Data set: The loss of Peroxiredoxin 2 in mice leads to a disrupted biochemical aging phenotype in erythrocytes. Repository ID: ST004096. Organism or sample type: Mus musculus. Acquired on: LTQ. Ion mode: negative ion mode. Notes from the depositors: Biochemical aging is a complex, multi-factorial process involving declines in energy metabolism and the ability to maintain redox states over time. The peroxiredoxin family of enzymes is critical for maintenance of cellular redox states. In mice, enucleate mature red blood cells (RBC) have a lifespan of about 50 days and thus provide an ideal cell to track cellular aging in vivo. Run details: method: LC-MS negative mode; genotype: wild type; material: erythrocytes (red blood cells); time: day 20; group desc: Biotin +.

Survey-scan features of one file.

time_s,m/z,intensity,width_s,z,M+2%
367,196.1,5.5e3,3,-,-
367,901.5,4.2e3,5,-,-
367,710.4,4.2e3,2,1,-
367,443.1,4.0e3,5,-,-
367,356.1,2.9e3,6,-,-
367,915.8,2.8e3,2,-,-
367,342.8,2.3e3,2,-,-
367,700.5,1.7e3,2,-,-
368,649.7,8.7e3,10,-,-
368,807.3,8.6e3,8,-,-
368,639.7,8.0e3,4,-,-
368,242.4,7.8e3,17,-,-
368,884.0,4.6e3,3,-,-
368,651.6,4.5e3,4,1,-
368,383.4,4.2e3,4,-,-
368,653.8,3.8e3,7,-,-
368,466.8,3.2e3,4,-,-
368,482.4,3.1e3,2,-,-
368,734.7,2.9e3,3,-,-
368,449.5,2.4e3,6,-,-
368,392.7,7.9e3,21,1,-
368,901.8,7.1e3,10,1,-
368,265.2,5.3e3,14,-,-
368,787.7,3.4e3,4,-,-
368,340.4,3.1e3,11,-,-
368,366.8,3.1e3,6,-,-
368,778.4,2.9e3,4,-,-
368,716.5,2.5e3,2,-,-
368,855.8,7.4e3,5,-,-
368,464.2,6.4e3,5,-,-
368,360.5,4.4e3,3,-,-
368,815.4,3.7e3,2,-,-
368,632.7,2.7e3,8,-,-
369,373.4,1.2e4,4,-,-
369,808.2,9.8e3,4,-,-
369,750.5,8.9e3,9,-,-
369,622.6,7.8e3,5,1,-
369,243.3,6.0e3,14,-,-
369,803.4,5.9e3,9,-,-
369,259.1,5.5e3,13,-,-
369,210.1,5.4e3,6,-,-
369,802.5,5.1e3,11,-,-
369,378.4,3.9e3,6,-,-
369,388.3,3.8e3,4,-,-
369,401.0,3.7e3,7,-,-
369,371.4,3.3e3,12,-,-
369,752.5,2.9e3,4,-,-
369,304.3,2.6e3,4,-,-
369,905.8,2.6e3,3,-,-
369,912.2,1.6e3,3,-,-
369,877.5,7.3e3,10,-,-
369,903.0,6.3e3,2,-,-
369,399.3,6.0e3,5,-,-
369,608.7,5.3e3,6,-,-
369,478.3,5.1e3,5,-,-
369,709.7,4.6e3,9,-,-
369,881.0,4.5e3,4,-,-
369,451.5,4.2e3,7,-,-
369,626.5,4.1e3,6,-,-
369,695.5,3.6e3,9,-,-
369,274.6,3.1e3,4,-,-
369,691.6,2.8e3,3,-,-
369,674.2,1.9e3,3,-,-
370,872.2,9.0e3,10,-,-
370,207.1,6.8e3,12,-,-
370,721.2,6.3e3,2,-,-
370,856.3,5.4e3,8,-,-
370,777.6,4.9e3,13,-,-
370,342.2,4.6e3,3,-,-
370,400.3,4.0e3,5,-,-
370,310.5,3.9e3,9,-,-
370,202.2,3.2e3,3,-,-
370,287.3,3.1e3,13,-,-
370,488.8,2.8e3,4,-,-
370,837.3,1.1e4,16,-,-
370,680.6,9.7e3,5,1,-
370,372.7,8.5e3,8,-,-
370,298.4,7.0e3,4,-,-
370,374.3,5.7e3,8,-,-
370,609.7,4.7e3,3,1,-
370,508.6,3.9e3,7,-,-
370,504.8,3.8e3,4,-,-
370,625.2,2.9e3,3,-,-
370,828.2,2.8e3,6,-,-
370,701.7,2.6e3,5,-,-
371,722.7,7.1e3,2,1,-
371,857.7,6.3e3,7,-,-
371,422.9,6.1e3,4,-,-
371,678.6,5.7e3,6,-,-
371,778.6,4.6e3,5,-,-
371,479.2,3.7e3,5,-,-
371,462.5,3.6e3,7,-,-
371,903.7,3.2e3,7,-,-
371,705.9,2.9e3,3,-,-
371,623.8,2.6e3,4,-,-
371,930.7,1.9e3,5,-,-
371,469.3,1.9e3,4,-,-
371,731.6,8.3e3,3,-,-
371,694.9,6.4e3,2,-,-
371,384.4,5.2e3,2,-,-
371,871.4,4.9e3,7,-,-
371,682.6,4.6e3,5,-,-
371,217.1,3.7e3,19,-,-
371,724.6,3.6e3,9,-,-
371,490.5,3.2e3,2,-,-
371,395.6,3.0e3,6,-,-
371,275.1,2.9e3,3,-,-
371,453.4,2.7e3,6,-,-
371,370.7,2.5e3,4,-,-
371,748.6,2.4e3,2,-,-
371,389.2,2.3e3,9,-,-
371,686.4,1.9e3,4,-,-
371,673.0,1.3e3,4,-,-
371,862.6,8.2e3,5,1,21
371,849.2,6.6e3,6,1,-
371,708.8,5.8e3,3,-,-
371,426.3,4.4e3,5,-,-
371,904.0,3.9e3,7,-,-
371,439.5,3.6e3,4,-,-
371,693.7,3.6e3,4,-,-
371,563.7,2.9e3,13,-,-
371,386.5,2.7e3,5,-,-
371,140.5,2.5e3,2,-,-
371,746.3,2.4e3,4,-,-
371,673.6,2.4e3,9,-,-
371,917.5,2.1e3,5,-,-
371,726.9,1.6e3,2,-,-
372,552.6,7.0e3,7,1,-
372,805.9,6.6e3,6,1,-
372,824.4,6.4e3,2,-,-
372,329.7,4.3e3,3,-,-
372,416.5,3.4e3,6,-,-
372,521.6,3.4e3,8,-,-
372,247.1,3.0e3,3,-,-
372,619.6,2.8e3,4,-,-
372,216.3,2.7e3,3,-,-
372,826.4,2.5e3,5,-,-
372,339.3,6.2e3,8,-,-
372,407.9,3.6e3,4,-,-
372,396.8,3.5e3,4,-,-
372,457.1,3.2e3,5,-,-
373,807.5,8.2e3,2,-,-
373,845.4,4.6e3,5,-,-
373,393.2,4.2e3,3,-,-
373,429.0,2.0e3,2,-,-
373,234.2,1.8e3,7,-,-
373,491.3,1.8e3,4,-,-
373,335.2,1.7e3,5,-,-
373,438.5,1.5e3,3,-,-
373,885.5,9.8e3,4,1,-
373,369.4,4.8e3,3,-,-
373,683.0,3.0e3,4,-,-
373,433.4,2.6e3,6,-,-
373,482.2,2.4e3,3,-,-
373,414.4,1.9e3,4,-,-
374,330.7,1.1e4,10,-,-
374,847.4,8.1e3,9,-,-
374,882.0,6.3e3,3,-,-
374,846.5,5.2e3,4,-,-
374,842.3,5.1e3,4,-,-
374,382.6,4.8e3,3,-,-
374,366.6,4.1e3,3,-,-
374,870.8,4.0e3,3,-,-
374,537.3,2.6e3,2,-,-
374,641.3,2.1e3,4,-,-
374,844.2,6.0e3,5,-,-
374,606.7,3.5e3,6,1,-
374,240.4,3.3e3,6,-,-
374,463.3,3.1e3,3,-,-
374,726.5,3.0e3,4,-,-
374,374.7,2.7e3,4,-,-
374,889.5,2.6e3,2,-,-
374,617.7,2.4e3,5,-,-
374,676.6,2.2e3,6,-,-
374,825.4,2.2e3,4,-,-
374,688.3,1.9e3,2,-,-
374,822.2,1.3e4,10,1,-
374,861.1,5.1e3,5,-,-
374,855.2,4.9e3,3,-,-
374,355.3,4.1e3,5,-,-
374,535.3,2.8e3,7,-,-
374,324.3,2.6e3,5,-,-
374,687.3,2.6e3,3,-,-
374,397.5,2.2e3,4,-,-
374,386.1,2.2e3,4,-,-
374,584.3,2.2e3,3,-,-
374,735.4,2.0e3,4,-,-
374,674.6,1.6e3,5,-,-
375,817.5,1.2e4,2,-,-
375,228.4,1.1e4,5,-,-
375,646.0,1.1e4,3,-,-
375,415.4,5.3e3,7,-,-
375,693.7,5.0e3,2,1,-
375,399.9,4.1e3,5,-,-
375,156.2,3.2e3,15,-,-
375,595.3,3.1e3,2,-,-
375,664.6,2.7e3,4,-,-
375,237.2,2.7e3,9,-,-
375,829.3,2.5e3,4,-,-
375,368.4,2.3e3,3,-,-
375,358.4,2.3e3,8,-,-
375,385.0,2.2e3,5,-,-
375,449.5,2.1e3,7,-,-
375,439.2,2.0e3,3,-,-
375,238.3,1.8e3,4,-,-
375,656.8,1.5e3,4,-,-
375,490.6,1.4e3,3,-,-
375,496.5,1.3e3,4,-,-
375,555.6,8.9e3,3,1,-
375,461.4,7.7e3,3,-,-
375,100.3,4.4e3,5,-,-
375,407.5,4.3e3,3,-,-
375,437.4,4.2e3,19,-,-
375,896.0,3.7e3,3,-,-
375,625.3,3.5e3,2,-,-
375,696.4,3.3e3,4,-,-
375,363.3,3.3e3,16,-,-
375,396.7,3.2e3,2,-,-
375,394.1,3.1e3,4,-,-
375,375.5,2.9e3,4,-,-
375,880.2,2.9e3,3,-,-
375,626.1,2.8e3,5,-,-
375,906.0,2.5e3,7,-,-
375,838.6,2.0e3,4,-,-
375,371.1,1.5e3,3,-,-
376,554.5,1.1e4,5,-,-
376,763.8,9.2e3,3,-,-
376,464.5,8.9e3,3,-,-
376,570.6,6.9e3,3,-,-
376,329.6,5.8e3,3,-,-
376,869.2,3.9e3,3,-,-
376,520.6,3.9e3,2,-,-
376,619.6,3.6e3,2,-,-
376,681.2,3.1e3,3,-,-
376,536.3,2.8e3,4,-,-
376,349.5,2.7e3,4,-,-
376,596.4,2.2e3,4,-,-
376,690.1,2.1e3,4,-,-
376,304.3,1.8e3,5,-,-
376,472.4,5.3e3,1,-,-
376,507.2,5.1e3,3,-,-
376,592.6,5.0e3,3,-,-
376,170.2,4.8e3,6,-,-
376,463.6,4.7e3,3,-,-
376,441.3,4.4e3,4,-,-
376,679.8,3.5e3,6,-,-
376,424.6,3.5e3,4,-,-
376,562.6,2.8e3,3,-,-
376,700.6,2.5e3,3,-,-
376,504.4,2.4e3,4,-,-
376,688.7,2.2e3,3,-,-
376,352.9,2.2e3,3,-,-
376,665.9,2.0e3,5,-,-
376,538.7,1.9e3,5,-,-
376,610.5,1.8e3,3,-,-
376,778.4,1.8e3,5,-,-
376,628.5,1.5e3,3,-,-
376,727.6,1.4e3,3,-,-
376,816.3,1.2e3,5,-,-
376,553.7,3.3e3,6,-,-
376,340.8,2.8e3,6,-,-
376,702.6,2.2e3,3,-,-
376,413.5,2.0e3,6,-,-
376,706.4,2.0e3,2,-,-
376,583.9,1.5e3,3,-,-
377,491.5,2.1e3,4,-,-
377,400.6,1.5e3,2,-,-
377,366.9,1.1e3,4,-,-
378,470.3,1.8e3,4,-,-
378,243.1,1.2e4,15,-,-
378,334.6,6.3e3,9,-,-
378,314.2,3.0e3,5,-,-
378,326.5,2.8e3,7,-,-
378,429.5,2.5e3,6,-,-
378,360.9,1.1e3,4,-,-
379,244.9,4.3e3,3,-,-
379,401.0,3.6e3,3,-,-
379,501.7,3.2e3,4,-,-
379,367.5,2.4e3,8,-,-
379,560.8,1.2e3,2,-,-
379,585.5,1.2e3,4,-,-
379,312.6,6.1e3,5,-,-
379,323.1,2.3e3,3,-,-
379,482.4,2.2e3,6,-,-
379,339.8,1.7e3,5,-,-
379,454.5,1.5e3,4,-,-
379,530.0,1.4e3,3,-,-
379,542.8,1.2e3,3,-,-
379,503.0,1.1e3,2,-,-
380,434.5,2.2e3,2,-,-
380,439.7,2.1e3,2,-,-
380,394.8,2.1e3,4,-,-
380,346.0,2.0e3,2,-,-
380,442.3,1.4e3,3,-,-
380,811.4,1.2e3,3,-,-
380,440.5,6.0e3,5,-,-
380,338.3,5.7e3,3,-,-
380,365.3,2.9e3,5,-,-
380,468.7,2.9e3,2,-,-
380,399.3,2.8e3,7,-,-
380,484.6,2.7e3,6,1,-
380,396.2,2.4e3,4,-,-
380,264.2,2.3e3,6,-,-
380,425.9,2.2e3,3,-,-
380,544.0,2.2e3,2,-,-
380,370.7,2.0e3,3,-,-
380,416.7,2.0e3,6,-,-
380,387.0,1.8e3,3,-,-
380,438.5,1.4e3,3,-,-
380,344.0,1.4e3,4,-,-
380,475.9,1.4e3,4,-,-
380,402.5,1.4e3,3,-,-
380,606.1,1.3e3,2,-,-
380,512.9,1.2e3,7,-,-
380,699.4,9.4e2,5,-,-
380,146.1,1.1e4,29,-,-
380,387.6,3.0e3,3,-,-
380,460.7,2.8e3,3,-,-
380,378.3,2.8e3,3,-,-
380,343.0,2.0e3,7,-,-
380,218.2,1.9e3,16,-,-
380,347.9,1.8e3,3,-,-
380,484.1,1.8e3,4,-,-
380,670.7,1.7e3,4,1,-
380,568.7,1.7e3,3,-,-
380,396.7,1.7e3,7,-,-
380,595.8,1.2e3,2,-,-
380,375.0,1.2e3,7,-,-
380,466.7,1.2e3,3,-,-
380,550.7,1.1e3,4,-,-
380,443.2,1.1e3,5,-,-
381,102.2,9.4e3,45,-,-
381,147.1,8.8e3,27,-,-
381,418.5,6.6e3,5,-,-
381,356.7,4.8e3,5,-,-
381,260.0,3.5e3,11,-,-
381,266.6,2.9e3,4,-,-
381,194.2,2.8e3,17,-,-
381,407.2,2.5e3,2,-,-
381,428.3,2.1e3,3,-,-
381,572.7,1.8e3,3,-,-
381,263.2,1.5e3,3,-,-
381,467.3,1.2e3,5,-,-
381,340.4,1.2e3,5,-,-
381,521.0,1.1e3,2,-,-
381,250.8,9.7e3,7,-,-
381,300.2,4.9e3,10,-,-
381,118.2,4.1e3,11,-,-
381,220.3,4.0e3,3,-,-
381,301.2,3.7e3,9,-,-
381,407.8,3.4e3,4,-,-
381,373.0,3.4e3,4,1,-
381,400.0,2.8e3,4,-,-
381,502.5,2.7e3,2,-,-
381,456.5,2.7e3,3,-,-
381,398.4,2.7e3,4,-,-
381,436.8,2.5e3,4,-,-
381,500.6,2.4e3,3,-,-
381,321.4,1.8e3,4,-,-
381,238.2,1.8e3,5,-,-
381,633.1,1.7e3,3,-,-
381,390.9,1.6e3,2,-,-
381,525.5,1.4e3,2,-,-
381,566.7,1.4e3,1,-,-
381,406.2,1.3e3,3,-,-
381,630.4,1.3e3,3,-,-
381,366.4,1.3e3,3,-,-
382,188.3,5.5e3,7,-,-
382,244.2,3.8e3,21,-,-
382,417.2,3.0e3,5,-,-
382,276.1,1.9e3,6,-,-
382,617.7,1.8e3,3,-,-
382,461.5,1.8e3,5,-,-
382,448.5,1.6e3,4,-,-
382,110.2,1.6e3,6,-,-
382,546.3,1.5e3,5,-,-
382,403.3,1.5e3,3,-,-
382,489.7,1.3e3,7,-,-
382,609.7,1.2e3,4,-,-
382,306.3,1.1e3,3,-,-
382,662.6,1.1e3,4,-,-
382,349.0,1.1e3,3,-,-
382,627.1,9.8e2,4,-,-
382,379.0,4.0e3,3,-,-
382,273.2,3.4e3,6,-,-
382,452.3,2.3e3,2,-,-
382,524.4,2.2e3,7,-,-
382,515.9,1.9e3,3,-,-
382,350.2,1.7e3,4,-,-
382,345.6,1.4e3,4,-,-
382,650.6,1.2e3,2,-,-
382,436.1,1.1e3,3,-,-
382,510.8,1.1e3,5,-,-
382,623.7,1.0e3,5,-,-
383,251.3,5.9e3,9,-,-
383,222.4,3.0e3,3,-,-
383,302.5,2.6e3,3,-,-
383,331.6,1.9e3,6,-,-
383,332.5,1.5e3,5,-,-
383,489.1,1.4e3,4,-,-
